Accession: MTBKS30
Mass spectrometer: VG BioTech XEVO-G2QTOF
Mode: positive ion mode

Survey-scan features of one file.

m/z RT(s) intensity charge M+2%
476.105 117 2.8e2 - -
267.097 117 1.5e2 - -
259.072 117 1.5e2 - -
148.062 117 2.7e2 - -
141.955 117 3.8e2 - -
116.053 118 2.3e2 - -
291.087 118 3.3e2 - -
474.102 118 1.2e2 - -
355.101 118 1.4e2 - -
157.012 119 2.8e2 - -
75.026 119 1.4e2 - -
151.037 119 1.4e2 - -
276.968 119 1.3e2 - -
204.984 119 2.6e2 - -
197.080 119 1.8e2 - -
139.000 119 3.4e2 - -
113.961 119 2.1e2 - -
182.987 119 1.9e2 - -
264.125 119 1.5e2 - -
308.090 119 2.7e2 - -
120.077 119 1.9e2 - -
182.980 119 1.4e2 - -
169.974 119 1.4e2 - -
147.024 120 1.2e2 - -
139.003 120 2.8e2 - -
163.035 120 1.4e2 - -
130.007 120 2.0e2 - -
222.100 121 1.4e2 - -
141.959 122 3.2e2 - -
112.018 122 2.6e2 - -
147.028 122 2.4e2 - -
209.090 122 1.6e2 - -
132.101 122 1.4e2 - -
477.116 123 1.9e2 - -
355.103 123 1.7e2 - -
306.039 123 1.7e2 - -
130.048 123 2.5e2 - -
184.983 123 1.7e2 - -
139.002 123 4.1e2 - -
182.986 123 2.6e2 - -
202.948 124 4.1e2 - -
163.038 124 1.7e2 - -
145.049 124 1.5e2 - -
351.108 124 1.7e2 - -
127.039 124 1.9e2 - -
157.014 124 1.7e2 - -
605.217 124 2.1e2 - -
113.963 125 1.6e2 - -
130.004 125 1.5e2 - -
148.060 125 3.1e2 - -
209.065 125 1.5e2 - -
159.967 125 1.3e2 - -
111.985 125 1.2e2 - -
182.981 125 1.9e2 - -
139.006 125 1.7e2 - -
308.086 126 2.7e2 - -
120.079 126 2.3e2 - -
130.008 126 2.2e2 - -
197.056 126 1.2e2 - -
186.956 126 2.8e2 - -
171.992 126 1.7e2 - -
109.030 126 1.3e2 - -
166.073 126 1.2e2 - -
111.007 126 2.5e2 - -
310.190 126 1.7e2 - -
128.945 126 1.5e2 - -
121.025 126 1.4e2 - -
605.234 126 4.0e2 1 -
141.957 126 3.4e2 - -
169.973 126 3.2e2 - -
111.019 126 2.5e2 - -
328.178 126 1.3e2 - -
156.967 126 1.3e2 - -
308.091 126 2.9e2 - -
130.006 126 2.4e2 - -
110.021 126 2.0e2 - -
540.124 126 1.9e2 1 -
438.173 126 1.3e2 - -
143.037 127 2.2e2 - -
199.988 127 1.8e2 - -
307.083 127 1.5e2 - -
169.977 127 3.7e2 - -
130.051 127 2.1e2 - -
120.082 127 1.8e2 - -
355.197 127 1.3e2 - -
209.042 127 3.5e2 - -
151.033 127 2.1e2 - -
506.134 127 2.1e2 - -
88.114 127 1.8e2 - -
606.239 127 1.7e2 - -
540.141 127 1.2e2 - -
352.233 128 1.8e2 - -
186.957 128 1.5e2 - -
127.571 128 1.3e2 - -
202.950 128 3.7e2 - -
476.130 128 2.0e2 - -
311.123 128 1.4e2 - -
349.090 128 1.2e2 - -
96.960 128 1.2e2 - -
150.074 128 3.3e2 - -
426.019 128 1.7e2 - -
225.089 128 1.5e2 - -
147.031 129 2.1e2 - -
538.114 129 1.9e2 - -
225.082 129 1.8e2 - -
88.111 129 3.3e2 - -
345.142 129 3.5e2 - -
460.219 129 1.5e2 - -
426.030 130 2.1e2 - -
467.053 130 3.6e2 1 -
148.064 130 1.9e2 - -
321.093 131 3.9e2 - -
179.032 131 1.5e2 - -
328.195 131 3.3e2 - -
337.094 131 1.8e2 - -
308.090 131 2.0e2 - -
151.032 131 1.2e2 - -
130.968 133 2.8e2 - -
182.989 133 1.3e2 - -
130.008 133 2.4e2 - -
202.947 133 2.5e2 - -
291.086 133 2.3e2 - -
102.012 134 1.4e2 - -
153.127 134 1.4e2 - -
605.234 134 1.4e2 - -
147.067 134 1.7e2 - -
154.993 134 1.5e2 - -
130.004 135 1.8e2 - -
309.093 135 1.2e2 - -
341.068 135 3.4e2 - -
182.979 135 1.3e2 - -
181.045 135 1.9e2 - -
186.955 136 2.7e2 - -
209.090 136 3.8e2 - -
192.063 136 3.4e2 - -
121.062 136 3.1e2 - -
138.089 136 3.0e2 - -
192.067 137 2.8e2 - -
538.189 137 2.8e2 - -
127.038 137 2.1e2 - -
141.956 137 2.1e2 - -
190.085 137 2.1e2 - -
135.570 137 2.4e2 - -
151.035 137 1.7e2 - -
157.014 137 1.4e2 - -
107.049 137 1.4e2 - -
103.053 137 3.1e2 - -
154.989 137 1.7e2 - -
150.059 137 1.5e2 - -
224.092 137 1.3e2 - -
184.984 137 1.2e2 - -
237.089 138 4.1e2 - -
197.079 139 3.4e2 - -
190.140 139 2.3e2 - -
136.075 139 1.3e2 - -
182.960 139 1.2e2 - -
245.055 139 1.6e2 - -
164.069 139 1.3e2 - -
237.084 139 3.3e2 - -
168.064 139 2.3e2 - -
111.016 140 2.8e2 - -
143.037 140 1.8e2 - -
138.999 140 1.4e2 - -
111.021 140 3.0e2 - -
171.151 140 2.0e2 - -
136.108 140 1.6e2 - -
141.959 142 2.5e2 - -
139.004 142 2.4e2 - -
227.101 142 1.6e2 - -
169.977 142 2.5e2 - -
128.947 142 3.0e2 - -
605.235 142 1.4e2 - -
130.008 142 1.7e2 - -
143.040 142 1.6e2 - -
111.983 142 1.2e2 - -
182.983 143 2.4e2 - -
171.993 143 2.2e2 - -
182.078 143 1.4e2 - -
385.117 143 3.6e2 - -
110.018 143 3.1e2 - -
148.059 143 2.0e2 - -
158.080 143 1.8e2 - -
338.175 143 1.2e2 - -
182.082 143 2.6e2 - -
307.077 143 1.2e2 - -
373.120 144 2.9e2 - -
186.960 144 1.9e2 - -
113.059 144 1.4e2 - -
308.090 144 2.8e2 - -
193.072 144 2.5e2 - -
411.074 144 2.0e2 - -
199.990 144 1.3e2 - -
169.050 144 1.3e2 - -
331.080 144 3.3e2 - -
467.053 144 2.6e2 1 -
153.055 144 2.2e2 - -
171.063 144 1.5e2 - -
327.110 144 1.4e2 - -
411.068 145 3.6e2 - -
139.040 145 2.5e2 - -
